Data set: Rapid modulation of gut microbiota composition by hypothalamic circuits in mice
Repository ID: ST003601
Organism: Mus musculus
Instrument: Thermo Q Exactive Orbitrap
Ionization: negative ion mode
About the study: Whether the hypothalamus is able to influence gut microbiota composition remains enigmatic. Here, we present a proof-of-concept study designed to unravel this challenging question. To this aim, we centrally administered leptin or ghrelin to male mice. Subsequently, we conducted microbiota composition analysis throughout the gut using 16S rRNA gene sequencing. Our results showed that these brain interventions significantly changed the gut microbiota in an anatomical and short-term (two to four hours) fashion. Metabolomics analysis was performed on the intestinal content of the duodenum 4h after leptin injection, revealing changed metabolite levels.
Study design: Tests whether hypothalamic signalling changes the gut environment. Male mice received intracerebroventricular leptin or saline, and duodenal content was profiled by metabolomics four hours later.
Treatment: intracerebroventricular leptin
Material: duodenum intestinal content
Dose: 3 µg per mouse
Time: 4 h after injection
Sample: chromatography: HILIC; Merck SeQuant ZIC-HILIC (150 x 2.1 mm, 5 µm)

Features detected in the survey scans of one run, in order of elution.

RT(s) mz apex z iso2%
857 565.0486 1.5e5 - -
857 102.9577 1.2e5 - -
857 66.0097 1.1e5 - -
857 164.8371 7.9e4 - -
857 82.9465 6.4e4 - -
857 63.9925 6.1e4 - -
857 180.9006 5.7e4 - -
857 148.9712 4.7e4 - -
857 170.8719 4.2e4 - -
857 126.9063 4.1e4 - -
857 211.9141 3.4e4 - -
857 238.9320 2.4e4 - -
861 235.9538 6.5e5 - -
861 129.9770 4.6e5 - -
861 187.8617 3.0e5 - -
861 218.9640 1.9e5 - -
861 208.9351 1.8e5 - -
861 157.9772 1.4e5 - -
861 157.0129 1.3e5 - -
861 159.9730 1.3e5 - -
861 116.9299 1.1e5 - -
861 140.0132 1.1e5 - -
861 197.9638 9.7e4 - -
861 130.9585 9.6e4 - -
861 142.9829 9.4e4 - -
861 135.9721 6.8e4 - -
861 368.1940 6.5e4 - -
861 104.9551 5.7e4 - -
861 326.9034 5.4e4 - -
861 185.0130 3.7e4 - -
861 124.0164 2.8e4 - -
864 90.9814 3.7e5 - -
864 189.8588 2.2e5 - -
864 119.9482 1.8e5 - -
864 210.9322 9.8e4 - -
864 214.8805 9.2e4 - -
864 258.9156 8.4e4 - -
864 207.9192 6.0e4 - -
864 181.9386 5.1e4 - -
864 114.9911 4.7e4 - -
864 240.9110 4.6e4 - -
864 164.9485 4.4e4 - -
864 453.2855 3.9e4 - -
867 338.1834 8.8e4 - -
867 84.9437 4.0e4 - -
867 194.9249 3.7e4 - -
867 116.9085 2.9e4 - -
870 91.0278 4.0e5 - -
870 285.1024 2.0e5 - -
870 289.0675 3.3e4 - -
873 84.0097 4.6e4 - -
877 273.0200 2.5e5 - -
877 317.0101 1.6e5 - -
877 274.0695 1.5e5 - -
877 479.1175 1.2e5 - -
877 280.0355 7.6e4 - -
877 255.0097 6.0e4 - -
877 78.9593 5.7e4 - -
877 401.1016 5.5e4 - -
877 229.0620 5.2e4 - -
877 670.8152 4.3e4 - -
880 594.1965 2.1e5 - -
880 218.0359 1.7e5 - -
880 122.9866 1.5e5 - -
880 78.9582 7.3e4 - -
880 507.1172 6.9e4 - -
883 132.0314 4.7e5 - -
883 91.0283 3.3e5 - -
883 135.0197 1.2e5 - -
883 116.0729 2.9e4 - -
883 272.0899 2.8e4 - -
886 245.0544 3.2e5 - -
886 90.9827 1.9e5 - -
886 133.0208 8.3e4 - -
886 220.0329 7.7e4 - -
886 514.2837 3.8e4 - -
886 312.0256 2.8e4 - -
889 296.0516 2.5e5 - -
889 267.1459 2.2e5 - -
889 182.9817 1.2e5 - -
889 182.9972 1.1e5 - -
889 133.0105 1.1e5 - -
889 103.0048 4.7e4 - -
889 306.0414 4.6e4 - -
889 183.0050 3.1e4 - -
889 214.0489 2.6e4 - -
893 68.9958 3.8e5 - -
893 91.0272 3.5e5 - -
893 90.9806 3.4e5 - -
893 253.1305 1.8e5 - -
893 296.9815 1.3e5 - -
893 320.1728 9.3e4 - -
893 364.0390 5.9e4 - -
893 146.9245 3.6e4 - -
896 182.9862 2.8e5 - -
896 354.1782 1.2e5 - -
896 372.2255 8.3e4 - -
896 246.9876 7.4e4 - -
896 192.0344 6.1e4 - -
896 201.1251 2.7e4 - -
896 157.0517 2.7e4 - -
899 86.0000 2.6e5 - -
899 393.2143 8.1e4 - -
899 267.9524 4.8e4 - -
899 255.0293 4.2e4 - -
899 145.0882 3.5e4 - -
902 280.0260 3.6e5 - -
902 91.9907 7.4e4 - -
902 88.9886 7.0e4 - -
902 279.2329 6.0e4 - -
902 126.0209 3.8e4 - -
902 183.0048 3.7e4 - -
906 98.9568 5.1e5 - -
906 164.9484 5.0e5 - -
906 187.9425 2.5e5 - -
906 112.9385 2.1e5 - -
906 377.9934 2.1e5 - -
906 232.9318 1.8e5 1 -
906 196.8856 1.2e5 - -
906 229.9373 1.2e5 - -
906 124.9852 1.1e5 - -
906 348.0136 9.2e4 - -
906 159.9662 7.8e4 - -
906 399.9757 7.2e4 - -
906 238.8915 7.2e4 - -
906 191.0205 5.8e4 - -
906 233.9303 4.8e4 - -
906 186.9344 4.3e4 - -
906 343.0220 3.7e4 - -
906 115.0161 3.4e4 - -
909 91.0275 3.9e5 - -
909 181.9386 2.6e5 - -
909 186.9302 9.0e4 - -
909 154.9198 7.8e4 - -
909 264.8722 4.8e4 - -
909 249.9423 4.7e4 - -
909 220.9625 3.9e4 - -
909 116.0728 2.7e4 - -
909 138.0321 2.4e4 - -
912 132.8691 6.0e5 - -
912 175.0257 1.9e5 - -
912 69.0094 4.2e4 - -
912 156.9166 3.5e4 - -
912 183.0557 2.9e4 - -
915 90.9810 3.4e5 - -
915 248.9219 2.7e5 - -
915 91.0139 1.4e5 - -
915 155.0473 1.0e5 - -
915 194.0829 3.9e4 - -
915 118.0061 3.2e4 - -
915 182.9228 2.9e4 - -
918 286.1882 9.2e4 - -
918 203.9372 7.3e4 - -
918 183.0002 5.6e4 - -
918 254.9168 5.6e4 - -
918 126.9062 4.0e4 - -
918 153.0317 3.5e4 - -
918 221.9031 2.8e4 - -
918 160.8980 2.0e4 - -
922 68.9958 4.5e5 - -
922 317.1254 1.3e5 - -
922 380.1212 1.1e5 - -
922 107.9950 5.5e4 - -
922 241.8991 4.5e4 - -
922 119.0362 3.8e4 - -
922 445.0530 3.6e4 - -
925 132.9930 2.9e5 - -
925 90.9819 2.3e5 - -
925 329.2197 9.1e4 - -
925 164.9580 7.1e4 - -
925 139.0049 3.7e4 - -
925 181.0376 3.5e4 - -
928 182.9980 1.2e5 - -
928 194.1041 3.0e4 - -
928 152.9970 2.7e4 - -
931 354.1784 5.2e4 - -
931 453.2853 3.5e4 - -
934 158.9796 6.8e5 - -
934 258.1819 2.9e5 - -
934 180.9739 1.7e5 - -
934 315.2038 1.3e5 - -
934 359.2302 9.3e4 - -
934 294.9535 4.4e4 - -
934 224.9089 3.1e4 - -
934 265.9505 2.9e4 - -
938 134.8663 2.9e5 - -
938 66.0097 1.1e5 - -
938 135.9721 7.2e4 - -
938 226.9967 2.9e4 - -
941 136.8644 1.5e5 - -
941 254.0153 7.0e4 - -
941 313.9310 2.8e4 - -
941 141.9867 2.8e4 - -
944 162.8402 7.0e5 - -
944 226.9665 1.3e5 - -
944 229.0047 8.5e4 - -
944 381.1893 7.5e4 - -
944 326.9034 4.1e4 - -
944 666.1625 2.6e4 - -
944 141.8691 2.5e4 - -
947 90.9805 3.1e5 - -
947 253.1306 2.7e5 - -
947 174.0029 9.9e4 - -
947 175.9696 8.7e4 - -
947 191.8560 8.1e4 - -
947 98.0255 6.3e4 - -
947 208.9740 4.5e4 - -
947 213.9112 4.4e4 - -
947 208.9616 3.9e4 - -
947 126.9063 3.8e4 - -
947 140.0366 3.4e4 - -
947 126.8823 2.7e4 - -
950 208.9351 1.4e5 - -
950 62.0013 1.8e4 - -
954 71.0139 1.7e5 - -
954 91.0149 1.3e5 - -
954 63.9925 7.4e4 - -
954 130.9848 7.3e4 - -
954 345.2145 6.8e4 - -
954 147.9641 5.1e4 - -
954 359.2300 5.1e4 - -
954 203.0055 3.4e4 - -
954 146.9731 3.0e4 - -
957 189.8588 6.0e5 - -
957 90.9809 3.9e5 - -
957 214.8805 2.7e5 - -
957 91.0284 2.6e5 - -
957 164.8371 2.3e5 - -
957 216.8773 9.8e4 - -
957 130.9585 9.2e4 - -
957 159.8797 9.0e4 - -
957 185.8665 8.0e4 - -
957 211.9140 7.3e4 - -
957 158.8478 6.8e4 - -
957 180.9006 6.6e4 - -
957 170.8718 5.2e4 - -
957 243.9565 5.0e4 - -
957 197.8905 4.5e4 - -
957 192.9596 4.2e4 - -
960 258.1819 3.3e5 - -
960 539.2824 1.1e5 - -
960 229.0061 7.8e4 - -
960 148.9507 5.2e4 - -
960 171.0072 4.2e4 - -
960 144.0313 3.6e4 - -
963 257.0713 2.2e5 - -
963 90.9884 8.7e4 - -
963 116.9084 4.2e4 - -
967 90.9827 1.5e5 - -
967 90.9730 3.5e4 - -
967 220.9624 2.6e4 - -
970 226.0696 6.8e5 - -
970 222.0500 4.8e5 - -
970 318.1429 4.5e5 - -
970 239.0400 4.4e5 - -
970 91.0273 3.8e5 - -
970 331.1136 3.3e5 - -
970 340.1252 2.1e5 - -
970 190.0396 1.8e5 - -
970 155.0604 1.8e5 - -
970 231.0616 1.3e5 - -
970 212.0215 1.1e5 - -
970 253.9868 1.0e5 - -
970 268.0547 9.0e4 - -
970 137.0368 8.1e4 - -
970 274.0110 7.6e4 - -
970 252.0391 6.6e4 - -
970 199.0508 5.9e4 - -
970 158.0832 5.0e4 - -
970 113.0257 4.7e4 - -
970 84.0097 4.5e4 - -
970 274.0207 3.6e4 - -
970 201.1253 2.7e4 - -
973 162.0711 1.9e5 - -
973 248.0510 1.5e5 - -
973 290.0368 8.1e4 - -
973 162.0776 6.6e4 - -
973 321.9743 3.5e4 - -
973 165.0425 3.0e4 - -
973 214.0185 2.9e4 - -
973 187.0984 2.4e4 - -
982 68.9958 4.2e5 - -
982 217.9924 6.9e4 - -
982 312.9290 3.7e4 - -
982 180.0674 3.5e4 - -
982 233.9303 3.1e4 - -
986 66.0097 9.7e4 - -
986 303.0832 3.5e4 - -
989 345.2147 1.2e5 - -
989 142.9829 9.8e4 - -
989 309.0792 9.2e4 - -
989 90.9858 6.7e4 - -
989 666.1623 2.9e4 - -
992 241.0920 5.6e5 - -
992 219.1102 4.8e5 - -
992 183.1134 4.3e5 - -
992 131.0838 3.5e5 - -
992 236.1002 2.5e5 - -
992 533.1045 1.9e5 - -
992 273.0200 1.8e5 - -
992 347.2162 1.6e5 - -
992 258.0817 1.3e5 - -
992 209.0817 1.1e5 - -
992 174.1027 9.2e4 - -
992 319.0350 7.9e4 - -
992 185.0130 7.6e4 - -
992 276.1387 5.7e4 - -
992 299.0957 4.5e4 - -
992 387.0221 3.6e4 - -
992 453.2857 3.5e4 - -
995 373.2206 6.8e4 - -
995 386.2406 5.0e4 - -
999 182.9827 1.5e5 - -
999 168.0788 1.4e5 - -
999 84.9436 4.7e4 - -
999 272.1726 4.2e4 - -
999 118.0061 3.3e4 - -
1002 255.1098 1.9e5 - -
1002 82.9466 6.2e4 - -
1005 162.8402 5.3e5 - -
1005 160.8431 5.3e5 - -
1005 189.8588 4.6e5 - -
1005 68.9958 4.2e5 - -
1005 214.8805 3.0e5 - -
1005 164.8371 1.4e5 - -
1005 191.8560 5.9e4 - -
1005 194.0829 3.4e4 - -
1005 143.0362 2.7e4 - -
1008 568.3106 6.9e4 - -
1008 188.9500 3.1e4 - -
1008 249.9423 2.3e4 - -
1012 208.9351 1.8e5 - -
1012 96.0099 7.1e4 - -
1012 99.0095 4.0e4 - -
1015 90.9816 3.4e5 - -
1015 262.9894 7.8e4 - -
1015 366.9849 3.4e4 - -
1015 110.9866 3.0e4 - -
1015 158.9921 2.9e4 - -
1015 183.0048 2.8e4 - -
1018 291.0282 1.3e5 - -
1018 145.0994 8.6e4 - -
1018 144.0314 3.0e4 - -
1018 232.9254 2.9e4 - -
1021 172.9587 1.3e5 - -
1021 286.9507 6.4e4 - -
1021 313.9309 5.9e4 - -
1021 107.9951 5.2e4 - -
1021 300.9010 4.4e4 - -
1021 91.9907 4.1e4 - -
1021 126.9062 4.1e4 - -
1021 302.8980 3.3e4 - -
1024 235.9538 6.9e5 - -
1024 182.9818 1.4e5 - -
1024 244.1666 1.1e5 - -
1024 159.9663 4.6e4 - -
1024 286.9120 2.9e4 - -
1024 182.9228 2.4e4 - -
1028 225.0998 1.6e5 - -
1028 90.9955 1.1e5 - -
1028 117.9299 3.4e4 - -
1028 176.8442 2.2e4 - -
1031 164.9485 6.0e4 - -
1031 129.0319 3.3e4 - -
1031 155.8753 2.9e4 - -
1034 255.1097 3.1e5 - -
1034 229.0060 7.3e4 - -
1034 82.9466 7.1e4 - -
1034 318.1055 4.7e4 - -
1034 136.0357 3.4e4 - -
1037 236.9535 8.9e4 - -
1037 114.9911 5.4e4 - -
1041 68.9958 4.3e5 - -
1044 90.9817 3.5e5 - -
1044 171.9873 3.5e4 - -
1044 299.9185 2.8e4 - -
1047 229.0042 8.3e4 - -
1047 90.9871 6.6e4 - -
1047 182.8976 3.2e4 - -
1050 248.9218 1.1e5 - -
1050 452.3018 4.7e4 - -
1050 154.9294 4.1e4 - -
1050 138.8614 3.4e4 - -
1050 243.0097 3.1e4 - -
1053 130.9935 3.8e4 - -
1053 154.9199 3.6e4 - -
1053 91.0360 3.2e4 - -
1057 158.9796 1.2e5 - -
1057 147.0310 4.0e4 - -
1057 232.9444 3.7e4 - -
1060 132.9555 4.6e4 - -
1060 171.0073 2.7e4 - -
1063 91.0276 3.8e5 - -
1063 90.9804 3.1e5 - -
1063 182.9862 3.0e5 - -
1063 268.1047 1.0e5 - -
1063 211.0843 9.8e4 - -
1063 149.0479 5.1e4 - -
1063 129.0400 2.8e4 - -
1063 220.9627 2.5e4 - -
